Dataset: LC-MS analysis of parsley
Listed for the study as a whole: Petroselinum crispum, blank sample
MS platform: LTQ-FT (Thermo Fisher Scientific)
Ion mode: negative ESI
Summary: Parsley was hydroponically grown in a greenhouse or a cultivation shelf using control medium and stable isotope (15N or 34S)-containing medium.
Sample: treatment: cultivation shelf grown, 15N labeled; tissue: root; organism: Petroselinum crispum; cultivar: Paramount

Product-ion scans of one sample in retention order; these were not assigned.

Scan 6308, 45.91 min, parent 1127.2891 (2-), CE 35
mz,intensity
951.923,999
563.230,928
667.292,926
1032.227,912
979.564,800
1084.130,686
833.157,525
399.090,507
470.881,370
413.069,257

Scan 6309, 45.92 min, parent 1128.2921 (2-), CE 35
mz,intensity
563.303,999

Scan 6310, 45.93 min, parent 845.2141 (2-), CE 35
mz,intensity
563.345,999
1126.905,824
801.386,303
677.395,230
827.296,162
606.889,135
683.461,116
335.370,107
669.645,107
337.058,106

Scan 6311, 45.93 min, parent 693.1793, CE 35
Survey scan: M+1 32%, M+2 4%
mz,intensity
563.257,999
564.262,25

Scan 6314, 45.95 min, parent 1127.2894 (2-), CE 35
mz,intensity
563.058,999
1109.544,180
832.195,134
1108.513,129
447.130,109
636.849,92
1079.306,83
1009.355,71
617.239,62
997.721,38

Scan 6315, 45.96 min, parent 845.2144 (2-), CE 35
mz,intensity
563.221,999
1126.757,747
800.355,235
677.202,150
827.281,135
489.241,98
797.994,78
565.386,72
665.252,68
757.366,61

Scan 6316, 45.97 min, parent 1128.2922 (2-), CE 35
mz,intensity
563.239,999
1110.674,49
373.236,35
1109.755,34
431.173,32
817.351,25
947.207,24
834.030,23

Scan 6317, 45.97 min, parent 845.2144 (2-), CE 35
mz,intensity
563.275,999
1126.928,900
801.315,31
683.112,29
677.357,25

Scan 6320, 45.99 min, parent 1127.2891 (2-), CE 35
mz,intensity
563.201,999
951.779,708
817.562,498
962.412,423
1061.336,367
815.489,221
691.421,220
490.470,209
1083.046,194
389.164,162

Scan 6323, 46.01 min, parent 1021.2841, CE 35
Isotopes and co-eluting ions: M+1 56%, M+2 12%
mz,intensity
879.649,999
299.295,621
711.323,603
481.069,578
607.723,388
745.464,316
847.656,273
290.806,269
605.527,212
682.190,190

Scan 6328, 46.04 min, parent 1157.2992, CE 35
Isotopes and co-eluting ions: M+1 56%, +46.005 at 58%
mz,intensity
563.208,999
593.293,597
743.307,549
737.397,296
765.626,289
1113.557,258
1002.863,226
682.077,218
1092.813,177
1139.685,128

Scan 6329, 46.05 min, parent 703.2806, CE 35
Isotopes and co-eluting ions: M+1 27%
mz,intensity
527.426,999
685.364,519
509.403,303
395.326,257
641.436,119
643.330,86
233.260,69
377.362,67
684.176,40
659.441,26

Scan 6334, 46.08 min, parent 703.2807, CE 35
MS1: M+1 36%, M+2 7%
mz,intensity
527.401,999
685.415,513
509.425,280
395.336,230
377.306,80
641.399,80
643.440,70
233.230,58
659.472,30
571.338,25

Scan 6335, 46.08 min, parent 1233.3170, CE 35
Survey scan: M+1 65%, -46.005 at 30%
mz,intensity
1214.255,999
1098.517,413
911.292,309
1212.023,263
443.440,184
659.481,175
405.098,142
1089.185,138
1110.332,125
922.416,119

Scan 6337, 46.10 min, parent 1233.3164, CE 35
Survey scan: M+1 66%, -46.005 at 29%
mz,intensity
1212.457,999
483.102,903
445.181,798
1213.175,679
1113.064,299
1196.281,275
1206.905,213
1170.465,162
963.016,133
638.089,111

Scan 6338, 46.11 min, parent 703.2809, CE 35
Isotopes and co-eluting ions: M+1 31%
mz,intensity
527.377,999
685.356,427
509.408,360
395.346,260
641.402,98
233.142,98
377.404,67
643.368,47
684.577,29
585.523,25

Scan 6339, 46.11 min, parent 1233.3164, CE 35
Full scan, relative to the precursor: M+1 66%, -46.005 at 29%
mz,intensity
843.519,999
897.047,661
1213.082,592
1053.870,582
1058.288,570
939.330,453
1043.729,304
917.085,271
1203.632,236
434.231,191

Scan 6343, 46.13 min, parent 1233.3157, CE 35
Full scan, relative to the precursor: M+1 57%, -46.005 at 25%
mz,intensity
1193.630,999
1212.757,601
1214.637,504
1113.071,226
1197.146,167
646.118,166
939.033,124
913.097,76
824.196,64
952.095,58

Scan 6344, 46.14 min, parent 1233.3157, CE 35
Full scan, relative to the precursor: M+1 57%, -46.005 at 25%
mz,intensity
1211.807,999
1071.532,659
1117.703,576
1171.247,485
771.466,470
519.478,465
1106.260,442
640.348,431
1215.436,430
639.281,338

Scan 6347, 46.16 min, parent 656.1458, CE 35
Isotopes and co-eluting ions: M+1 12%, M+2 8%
mz,intensity
593.279,999
447.398,203
638.107,77
401.240,74
523.793,62
488.542,53
612.297,51
233.161,47
494.375,43
445.319,41

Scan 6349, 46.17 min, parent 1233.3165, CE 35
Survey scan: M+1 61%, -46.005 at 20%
mz,intensity
1189.457,999
1016.417,854
639.178,725
1214.513,611
1069.428,561
908.176,480
1183.539,292
939.395,291
1047.204,178
1213.180,175

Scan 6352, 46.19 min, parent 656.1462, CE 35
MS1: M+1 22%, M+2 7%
mz,intensity
593.296,999
445.260,335
638.246,160
447.324,153
637.032,143
457.311,75
533.726,73
558.467,69
563.551,66
413.260,59

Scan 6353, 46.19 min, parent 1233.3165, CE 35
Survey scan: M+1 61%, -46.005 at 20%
mz,intensity
1215.549,999
1174.502,634
418.135,620
897.298,592
991.277,506
864.421,420
1073.891,365
563.204,345
639.039,315
1095.572,156

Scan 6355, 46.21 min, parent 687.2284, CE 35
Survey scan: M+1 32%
mz,intensity
311.073,999
507.201,711
657.344,61
327.141,39
669.270,23

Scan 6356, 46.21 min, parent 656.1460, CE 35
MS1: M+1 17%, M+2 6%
mz,intensity
593.231,999
447.041,39
445.254,37

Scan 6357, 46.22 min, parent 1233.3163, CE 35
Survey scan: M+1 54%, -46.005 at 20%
mz,intensity
740.210,999
941.292,842
542.803,826
1190.446,647
1216.574,561
939.279,559
1214.680,452
855.423,452
769.289,364
935.235,343

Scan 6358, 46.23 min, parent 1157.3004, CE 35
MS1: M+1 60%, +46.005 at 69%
mz,intensity
1139.553,999
1109.245,988
563.367,930
1006.418,918
971.612,506
1138.665,342
1105.005,327
548.273,306
1123.832,304
341.178,296

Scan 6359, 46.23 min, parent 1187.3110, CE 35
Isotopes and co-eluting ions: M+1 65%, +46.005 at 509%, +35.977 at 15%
mz,intensity
951.235,999
1115.539,962
772.756,671
981.381,668
592.952,550
1045.242,491
1071.164,256
685.112,233
893.262,221
1025.437,197

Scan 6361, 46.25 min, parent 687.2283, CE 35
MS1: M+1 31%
mz,intensity
311.115,999
507.319,656
657.327,44
669.241,26
491.252,22
327.237,21

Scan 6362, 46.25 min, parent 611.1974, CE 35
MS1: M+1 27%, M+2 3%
mz,intensity
413.184,999
457.290,538
431.211,388
439.261,122
567.381,36
593.322,27

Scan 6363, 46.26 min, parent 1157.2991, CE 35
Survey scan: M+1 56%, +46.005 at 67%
mz,intensity
1127.651,999
563.382,805
971.673,546
1116.614,538
863.362,489
958.445,440
637.384,420
1071.399,379
695.081,351
1095.389,309

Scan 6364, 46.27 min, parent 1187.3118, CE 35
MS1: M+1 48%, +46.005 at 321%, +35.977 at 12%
mz,intensity
1171.996,999
1168.542,501
874.977,336
661.325,298
1000.227,242
1141.273,227
719.942,163
943.439,153
1169.378,148
593.607,144

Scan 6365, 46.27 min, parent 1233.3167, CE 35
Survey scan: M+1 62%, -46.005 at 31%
mz,intensity
1068.213,999
1029.198,807
1199.812,733
1105.591,577
732.226,566
1146.171,458
533.299,420
507.311,389
575.099,380
1086.598,308

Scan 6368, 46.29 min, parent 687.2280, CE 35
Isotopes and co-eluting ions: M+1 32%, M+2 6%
mz,intensity
311.122,999
507.256,687
327.292,34
657.352,28

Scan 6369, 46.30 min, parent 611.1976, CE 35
mz,intensity
413.178,999
457.281,577
431.242,352
439.292,95
567.355,36
473.251,22
593.259,20

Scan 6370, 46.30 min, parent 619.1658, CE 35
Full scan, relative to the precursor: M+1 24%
mz,intensity
575.173,999
600.264,950
343.211,894
601.470,610
539.319,568
574.249,552
413.128,537
475.046,480
354.811,449
521.260,433

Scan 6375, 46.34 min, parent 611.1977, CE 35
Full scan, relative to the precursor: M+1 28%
mz,intensity
413.296,999
457.227,919
431.255,410
439.236,115
567.211,52
593.187,35
473.370,26
551.249,20

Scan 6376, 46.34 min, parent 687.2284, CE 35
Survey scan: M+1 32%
mz,intensity
311.108,999
507.233,581
508.307,352
312.229,254
327.257,22

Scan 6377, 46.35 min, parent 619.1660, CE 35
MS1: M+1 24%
mz,intensity
600.347,999
280.233,934
279.194,871
601.477,672
575.427,659
574.375,588
531.075,513
256.039,478
558.495,472
255.024,470

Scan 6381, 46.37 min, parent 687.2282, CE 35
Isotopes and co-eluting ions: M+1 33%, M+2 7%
mz,intensity
311.140,999
507.265,587
508.312,170
312.216,130
327.134,25

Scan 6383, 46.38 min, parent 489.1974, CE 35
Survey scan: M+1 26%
mz,intensity
471.272,999
429.244,750
445.240,341
174.996,294
443.194,145
373.168,131
427.377,126
173.062,125
311.129,122
156.852,95

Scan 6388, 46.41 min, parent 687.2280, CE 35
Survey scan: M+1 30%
mz,intensity
311.161,999
312.133,860
508.258,783
509.307,533
313.203,334
507.244,298
296.101,29
327.233,22
328.231,22
645.350,21

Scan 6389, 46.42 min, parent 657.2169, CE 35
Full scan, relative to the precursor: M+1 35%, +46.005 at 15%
mz,intensity
477.276,999
281.162,375
593.225,115
594.224,88
311.152,77
447.321,52
535.212,38
507.162,31
459.194,28
491.387,28

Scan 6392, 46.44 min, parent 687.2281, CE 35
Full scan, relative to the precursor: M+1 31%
mz,intensity
311.092,999
312.133,859
508.265,798
509.369,456
313.150,322
507.243,305
328.294,33
327.180,26
526.250,23

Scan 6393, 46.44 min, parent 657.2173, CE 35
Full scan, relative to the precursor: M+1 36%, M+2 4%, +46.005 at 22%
mz,intensity
477.219,999
281.058,362
447.283,116
594.254,99
593.236,92
459.258,68
311.080,57
507.206,43
535.092,33
639.337,33

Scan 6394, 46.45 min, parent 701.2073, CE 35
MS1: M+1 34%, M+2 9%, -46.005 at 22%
mz,intensity
311.186,999
507.326,783
657.297,195
597.248,126
493.276,79
389.092,43
489.320,39
683.448,27
669.275,26
639.179,25

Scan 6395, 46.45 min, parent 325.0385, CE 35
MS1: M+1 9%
mz,intensity
245.120,999

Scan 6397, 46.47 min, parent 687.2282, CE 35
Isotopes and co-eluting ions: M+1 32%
mz,intensity
311.138,999
312.184,771
508.238,767
507.254,303
509.339,209
313.165,113
328.219,24
327.358,22
526.296,21

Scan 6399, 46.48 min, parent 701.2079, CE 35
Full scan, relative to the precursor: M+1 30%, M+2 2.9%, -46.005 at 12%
mz,intensity
311.191,999
507.196,876
657.337,183
597.376,118
389.123,62
493.264,54
639.315,47
489.240,23
477.237,22
683.546,21

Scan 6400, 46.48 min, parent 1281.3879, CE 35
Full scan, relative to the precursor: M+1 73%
mz,intensity
1238.938,999
735.794,281
1250.654,165
705.904,131

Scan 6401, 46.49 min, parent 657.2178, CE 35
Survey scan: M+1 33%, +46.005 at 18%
mz,intensity
477.290,999
281.160,496
593.277,194
594.272,160
447.349,137
311.196,73
459.272,64
507.405,38
639.375,36
627.230,30

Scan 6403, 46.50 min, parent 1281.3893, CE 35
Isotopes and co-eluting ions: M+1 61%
mz,intensity
903.486,999
1263.672,627
1130.951,478

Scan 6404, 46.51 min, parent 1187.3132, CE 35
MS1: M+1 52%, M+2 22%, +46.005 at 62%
mz,intensity
793.366,999
997.569,815
1142.724,755
639.377,740
568.644,697
667.198,670
405.383,454
1054.322,408
706.447,340
912.469,340

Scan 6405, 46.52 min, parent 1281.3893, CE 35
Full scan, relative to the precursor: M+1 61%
mz,intensity
981.381,999
1245.862,738

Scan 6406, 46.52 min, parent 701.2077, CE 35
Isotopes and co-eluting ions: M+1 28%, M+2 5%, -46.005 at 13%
mz,intensity
311.077,999
507.264,902
657.383,132
597.310,68
389.199,57
493.314,53
683.553,40
296.119,28
341.367,28
505.138,20

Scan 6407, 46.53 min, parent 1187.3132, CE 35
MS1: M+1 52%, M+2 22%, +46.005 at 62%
mz,intensity
1066.024,999
575.415,782
1067.305,610
480.306,505
1143.760,458
1025.288,360
1057.764,344

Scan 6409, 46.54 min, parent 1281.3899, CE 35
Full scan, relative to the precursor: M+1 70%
mz,intensity
800.232,999
983.730,640

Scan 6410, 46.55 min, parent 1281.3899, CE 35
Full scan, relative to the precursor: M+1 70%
mz,intensity
1263.905,999
718.559,738

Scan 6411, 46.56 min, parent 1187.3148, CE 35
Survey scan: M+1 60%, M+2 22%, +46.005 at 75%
mz,intensity
593.167,999
937.390,79
961.521,70
635.350,65
1144.430,63
1170.516,54
1109.156,53
1001.976,50
829.339,44
1041.665,44

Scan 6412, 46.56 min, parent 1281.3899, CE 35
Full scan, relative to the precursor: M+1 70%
mz,intensity
1265.588,999
563.073,975
866.929,505
829.387,363

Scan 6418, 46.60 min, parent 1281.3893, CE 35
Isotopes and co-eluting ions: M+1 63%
mz,intensity
1056.994,999
834.040,911
790.651,301

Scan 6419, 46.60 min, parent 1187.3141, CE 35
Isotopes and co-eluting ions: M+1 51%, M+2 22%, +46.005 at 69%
mz,intensity
1170.223,999
1025.479,371
593.460,251
892.346,249
1127.553,203
1112.121,188
1144.110,145
879.431,142
1095.580,125
1026.176,106

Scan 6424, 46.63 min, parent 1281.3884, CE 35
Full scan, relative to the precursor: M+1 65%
mz,intensity
1186.827,999
685.046,301

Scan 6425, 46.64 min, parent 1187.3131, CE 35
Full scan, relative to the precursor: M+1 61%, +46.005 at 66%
mz,intensity
501.220,999
665.225,851
1171.311,539
1066.324,501
1144.412,496
888.871,483
1026.405,475
451.187,448
1170.250,425
764.334,392

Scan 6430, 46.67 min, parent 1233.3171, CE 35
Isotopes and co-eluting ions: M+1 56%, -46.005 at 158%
mz,intensity
1147.055,999
990.446,442
615.042,388
725.122,358
856.579,340
1053.462,339
623.702,293
1202.031,263
1213.223,227
637.739,175

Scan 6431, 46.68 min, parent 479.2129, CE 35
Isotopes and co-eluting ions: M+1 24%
mz,intensity
461.248,999
419.383,755
174.940,508
303.194,485
160.919,315
417.304,285
361.239,176
399.418,145
443.360,95
237.045,79

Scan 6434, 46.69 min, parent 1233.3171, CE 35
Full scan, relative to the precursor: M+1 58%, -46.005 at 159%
mz,intensity
637.348,999
681.353,386
699.413,348
1185.401,340
1214.579,285
962.558,283
1071.541,225
1202.571,187
518.239,156
638.410,138

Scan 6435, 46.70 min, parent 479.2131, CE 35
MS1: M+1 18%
mz,intensity
419.305,999
461.327,912
303.261,606
175.022,271
417.362,255
361.211,220
161.068,219
156.981,218
399.347,131
337.179,70

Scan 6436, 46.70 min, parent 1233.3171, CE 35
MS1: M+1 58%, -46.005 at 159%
mz,intensity
1155.209,999
714.404,892
519.471,705
705.195,673
987.481,536
986.745,506
875.174,460
543.443,455
1042.075,384
713.612,334

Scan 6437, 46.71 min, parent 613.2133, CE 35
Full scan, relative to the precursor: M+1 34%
mz,intensity
413.248,999
475.294,759
199.052,537
431.259,534
457.269,294
439.259,88
569.478,40
595.289,40
433.262,38
241.066,28

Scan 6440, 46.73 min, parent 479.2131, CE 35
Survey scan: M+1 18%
mz,intensity
303.319,999
419.251,992
461.317,982
361.358,530
175.056,399
417.396,294
157.111,290
443.508,264
160.982,260
469.706,159

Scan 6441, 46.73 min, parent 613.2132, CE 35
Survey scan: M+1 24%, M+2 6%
mz,intensity
413.287,999
475.265,735
457.346,523
199.139,518
431.234,514
439.245,127
595.254,91
373.173,53
415.148,43
331.184,42

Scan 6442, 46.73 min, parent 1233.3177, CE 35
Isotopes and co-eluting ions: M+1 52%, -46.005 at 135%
mz,intensity
939.165,999
800.406,830
975.529,678
683.559,650
933.502,554
820.371,451
1092.033,344
892.408,337
921.634,266
483.147,262

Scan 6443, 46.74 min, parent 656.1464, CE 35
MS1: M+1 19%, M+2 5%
mz,intensity
593.312,999
637.353,150
295.231,140
311.062,89
601.462,58
583.578,45
280.221,44
564.461,41
325.190,41
595.602,40

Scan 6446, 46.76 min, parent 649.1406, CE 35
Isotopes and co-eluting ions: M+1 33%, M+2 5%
mz,intensity
605.341,999
631.306,67
473.437,51
443.275,41
630.311,37
299.049,37
517.360,36
614.568,32
547.289,31
509.055,30

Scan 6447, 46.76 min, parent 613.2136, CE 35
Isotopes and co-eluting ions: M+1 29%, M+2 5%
mz,intensity
457.314,999
413.203,930
475.244,823
199.129,461
431.201,390
439.319,366
241.264,93
595.282,73
569.244,50
301.135,46

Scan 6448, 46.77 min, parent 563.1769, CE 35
mz,intensity
269.052,999
431.197,191
337.144,138
325.214,54
354.828,35
443.273,32
311.205,28

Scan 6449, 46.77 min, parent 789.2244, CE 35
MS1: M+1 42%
mz,intensity
592.324,999
593.263,923
399.221,839
591.462,484
417.236,400
771.210,239
647.267,181
665.231,86
757.356,84
285.125,70

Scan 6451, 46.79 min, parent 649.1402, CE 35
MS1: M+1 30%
mz,intensity
605.211,999

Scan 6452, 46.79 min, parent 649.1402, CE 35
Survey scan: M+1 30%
mz,intensity
606.296,999
527.776,35
636.388,30
380.099,26
240.935,26
632.339,25
439.806,25
569.342,23

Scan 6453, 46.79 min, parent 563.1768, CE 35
mz,intensity
269.044,999
431.216,192
337.131,115
443.202,42
311.206,38
325.232,31
354.817,20

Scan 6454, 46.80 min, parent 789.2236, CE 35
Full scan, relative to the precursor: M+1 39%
mz,intensity
592.294,999
593.318,870
399.179,731
591.388,519
417.277,423
771.391,243
647.249,175
665.293,79
285.102,71
413.242,61

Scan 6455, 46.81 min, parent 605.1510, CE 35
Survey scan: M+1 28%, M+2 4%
mz,intensity
545.258,999
563.320,367
269.116,32

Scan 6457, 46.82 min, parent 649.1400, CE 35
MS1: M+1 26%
mz,intensity
605.213,999

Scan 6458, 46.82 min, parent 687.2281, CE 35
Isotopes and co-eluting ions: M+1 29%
mz,intensity
311.108,999
507.248,366
657.390,272
463.247,51
525.219,31
331.320,26

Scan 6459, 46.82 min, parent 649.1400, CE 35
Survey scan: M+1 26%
mz,intensity
606.333,999
605.522,378

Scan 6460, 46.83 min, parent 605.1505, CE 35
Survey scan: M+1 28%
mz,intensity
545.237,999
563.286,356
269.204,27

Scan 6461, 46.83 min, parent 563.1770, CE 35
mz,intensity
269.071,999
431.258,191
337.247,121
325.212,61
443.244,33
311.143,27

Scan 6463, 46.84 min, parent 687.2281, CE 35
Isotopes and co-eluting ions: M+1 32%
mz,intensity
311.094,999
507.314,353
657.277,319
463.278,100
331.286,35
525.273,28
296.197,24

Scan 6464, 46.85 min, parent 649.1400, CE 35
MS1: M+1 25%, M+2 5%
mz,intensity
606.265,999
605.244,273

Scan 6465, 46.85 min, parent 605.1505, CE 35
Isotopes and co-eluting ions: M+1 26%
mz,intensity
545.238,999
563.265,369

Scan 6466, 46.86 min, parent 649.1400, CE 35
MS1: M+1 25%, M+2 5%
mz,intensity
607.385,999
606.478,235
605.236,52
633.416,37

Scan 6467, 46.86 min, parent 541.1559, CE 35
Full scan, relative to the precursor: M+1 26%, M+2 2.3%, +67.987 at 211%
mz,intensity
203.054,999
159.922,50
337.154,28

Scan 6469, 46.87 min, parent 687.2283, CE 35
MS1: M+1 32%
mz,intensity
311.105,999
657.364,425
507.209,281
463.177,138
331.211,60
525.279,20

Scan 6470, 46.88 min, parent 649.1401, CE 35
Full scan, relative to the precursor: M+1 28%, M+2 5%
mz,intensity
607.235,999
606.306,450
605.408,105

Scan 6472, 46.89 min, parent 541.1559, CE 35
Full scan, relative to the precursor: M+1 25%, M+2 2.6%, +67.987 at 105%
mz,intensity
203.043,999
160.031,45
337.229,23

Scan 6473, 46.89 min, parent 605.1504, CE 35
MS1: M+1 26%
mz,intensity
545.286,999
546.240,410
563.271,381
564.242,159
269.168,27

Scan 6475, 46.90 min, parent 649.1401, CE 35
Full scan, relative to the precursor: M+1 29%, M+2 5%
mz,intensity
607.241,999
606.411,217
605.221,59

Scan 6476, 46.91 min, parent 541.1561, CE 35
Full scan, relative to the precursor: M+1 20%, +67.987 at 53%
mz,intensity
203.007,999
159.928,54

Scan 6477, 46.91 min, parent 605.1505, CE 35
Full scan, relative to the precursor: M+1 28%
mz,intensity
545.282,999
563.296,367
546.293,294
564.271,113
269.164,25

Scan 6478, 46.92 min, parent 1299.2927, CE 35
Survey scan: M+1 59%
mz,intensity
1133.631,999
1060.835,249

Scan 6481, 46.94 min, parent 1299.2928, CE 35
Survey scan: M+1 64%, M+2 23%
mz,intensity
1193.453,999

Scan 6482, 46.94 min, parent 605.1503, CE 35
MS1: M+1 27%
mz,intensity
545.266,999
546.278,391
563.289,382
564.248,119
269.160,28

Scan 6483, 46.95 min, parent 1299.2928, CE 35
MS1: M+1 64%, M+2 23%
mz,intensity
1137.643,999
1123.886,871
695.108,738

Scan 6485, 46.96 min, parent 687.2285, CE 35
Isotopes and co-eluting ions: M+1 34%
mz,intensity
311.101,999
658.273,469
657.253,404
312.209,390
463.135,168
507.230,155
464.214,116
508.282,106
331.208,73
332.257,34

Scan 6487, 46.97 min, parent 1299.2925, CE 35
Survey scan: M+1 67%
mz,intensity
924.141,999

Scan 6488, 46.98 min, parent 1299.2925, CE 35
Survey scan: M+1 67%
mz,intensity
825.136,999
1164.592,278
605.220,132

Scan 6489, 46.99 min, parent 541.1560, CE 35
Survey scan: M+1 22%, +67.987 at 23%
mz,intensity
203.036,999
204.139,777
161.044,54
159.939,48

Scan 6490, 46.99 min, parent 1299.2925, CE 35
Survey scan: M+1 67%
mz,intensity
935.151,999
605.242,699
718.311,559
942.455,517
476.091,459
545.472,134

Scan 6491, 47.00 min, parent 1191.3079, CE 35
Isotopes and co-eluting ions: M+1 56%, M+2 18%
mz,intensity
995.520,999
1172.196,721
859.986,373
683.179,310
607.403,272
1173.514,255
554.356,230
963.630,186
1146.477,170
1059.139,108

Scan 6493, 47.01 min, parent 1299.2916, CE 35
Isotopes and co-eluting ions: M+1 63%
mz,intensity
605.174,999
501.331,984

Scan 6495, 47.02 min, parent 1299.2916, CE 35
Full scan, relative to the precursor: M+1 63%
mz,intensity
1247.683,999
1185.615,705
1223.857,644
1183.827,642
975.140,567
1286.785,285
1139.576,108

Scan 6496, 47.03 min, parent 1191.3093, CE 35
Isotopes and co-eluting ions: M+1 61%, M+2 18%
mz,intensity
1029.248,999
627.371,959
1171.941,692
889.347,543
1117.557,519
1147.263,394
1109.741,354
1129.764,294
1115.124,234
563.540,214

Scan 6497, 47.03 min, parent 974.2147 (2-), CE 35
mz,intensity
632.354,999
948.366,882
542.396,433
546.170,402
706.907,386
930.298,341
813.538,323
324.208,280
956.307,234
471.172,226

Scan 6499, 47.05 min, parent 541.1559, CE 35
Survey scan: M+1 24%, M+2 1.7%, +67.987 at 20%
mz,intensity
203.056,999
204.133,826
160.028,56
174.070,25

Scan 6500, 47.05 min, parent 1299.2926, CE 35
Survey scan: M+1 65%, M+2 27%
mz,intensity
1125.467,999
983.459,972
1203.733,374
1257.692,180

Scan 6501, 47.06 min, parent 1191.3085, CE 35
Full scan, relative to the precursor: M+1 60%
mz,intensity
833.485,999
1173.288,849
756.341,805
1172.414,449
1127.742,370
1025.610,303
735.669,251
960.102,213
1029.314,194
916.379,177

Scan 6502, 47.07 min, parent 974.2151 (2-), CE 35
mz,intensity
929.577,999
956.287,575
771.468,367
855.619,334
348.997,302
557.087,299
787.729,236
594.390,235
759.972,222
869.516,211
